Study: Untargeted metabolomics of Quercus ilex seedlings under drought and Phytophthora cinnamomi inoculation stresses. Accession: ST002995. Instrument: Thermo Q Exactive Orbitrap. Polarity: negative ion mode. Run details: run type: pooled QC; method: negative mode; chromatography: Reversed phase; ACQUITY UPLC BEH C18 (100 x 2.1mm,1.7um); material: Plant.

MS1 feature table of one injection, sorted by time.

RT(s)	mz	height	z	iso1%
307	112.420	5.9e5	-	-
307	423.188	5.6e5	-	-
307	358.990	5.2e5	-	-
307	631.222	4.9e5	-	-
307	453.135	4.7e5	-	-
308	401.181	1.9e6	-	-
308	465.103	1.6e6	1	22
308	581.223	1.3e6	1	31
308	201.113	1.2e6	-	-
308	625.140	1.2e6	1	21
308	182.082	8.4e5	-	-
308	668.034	7.6e5	2	48
308	630.538	7.0e5	-	-
308	469.168	6.1e5	-	-
308	477.103	5.5e5	-	-
308	445.134	4.9e5	-	-
308	285.134	4.2e5	-	-
308	503.211	2.1e6	-	-
308	337.092	1.8e6	-	-
308	477.068	1.5e6	-	-
308	537.197	1.2e6	1	35
308	217.108	6.7e5	-	-
308	425.194	6.4e5	-	-
308	449.108	4.6e5	-	-
309	441.082	3.9e6	1	22
309	521.176	2.6e6	1	30
309	555.074	1.1e6	-	-
309	267.085	9.3e5	-	-
309	317.102	8.7e5	-	-
309	233.043	6.7e5	-	-
309	195.066	5.6e5	-	-
309	371.038	5.3e5	-	-
310	497.130	4.4e6	1	23
310	112.982	2.5e6	-	-
310	611.122	1.7e6	-	-
310	451.124	1.1e6	-	-
310	565.117	9.6e5	-	-
310	463.146	8.7e5	-	-
310	621.200	7.4e5	1	26
310	398.087	6.2e5	-	-
310	154.928	5.1e5	-	-
310	543.184	4.5e5	-	-
310	605.184	4.4e5	-	-
311	553.213	2.9e6	1	23
311	403.160	1.8e6	-	-
311	329.066	7.4e5	-	-
311	445.169	6.9e5	-	-
311	443.059	6.3e5	-	-
311	535.202	5.8e5	-	-
311	307.103	5.0e5	-	-
312	409.135	4.5e6	1	16
312	357.061	3.2e6	1	18
312	471.054	1.8e6	1	20
312	259.166	1.6e6	-	-
312	403.066	1.2e6	-	-
312	231.027	9.4e5	-	-
312	119.050	8.9e5	-	-
312	371.134	7.0e5	-	-
312	597.218	7.0e5	-	-
312	170.985	6.0e5	-	-
312	455.038	4.6e5	-	-
312	399.129	4.5e5	-	-
312	569.187	4.4e5	-	-
312	282.999	4.3e5	-	-
313	441.161	2.6e6	1	16
313	413.145	2.4e6	1	26
313	391.161	1.7e6	1	19
313	271.116	1.1e6	-	-
313	549.171	9.5e5	-	-
313	391.103	7.5e5	1	21
313	527.137	4.8e5	-	-
313	479.213	4.7e5	-	-
313	112.982	2.4e6	-	-
313	477.103	1.1e6	-	-
313	305.160	1.0e6	-	-
313	447.150	9.8e5	-	-
313	505.096	8.8e5	-	-
313	617.112	7.1e5	-	-
313	879.213	4.7e5	-	-
314	361.140	1.2e6	-	-
314	495.150	1.1e6	1	23
314	273.098	1.1e6	1	19
314	216.928	1.0e6	-	-
314	309.074	8.4e5	1	15
314	138.019	8.2e5	-	-
314	269.100	7.6e5	-	-
314	605.165	6.8e5	-	-
314	327.108	6.4e5	-	-
314	115.003	6.1e5	-	-
314	371.074	4.7e5	-	-
314	609.144	4.5e5	-	-
315	415.124	4.3e6	1	17
315	393.155	2.4e6	1	20
315	110.976	2.0e6	-	-
315	449.108	1.3e6	1	24
315	289.083	1.3e6	-	-
315	387.060	9.8e5	-	-
315	601.213	9.2e5	1	28
315	357.070	7.2e5	-	-
315	465.176	6.9e5	-	-
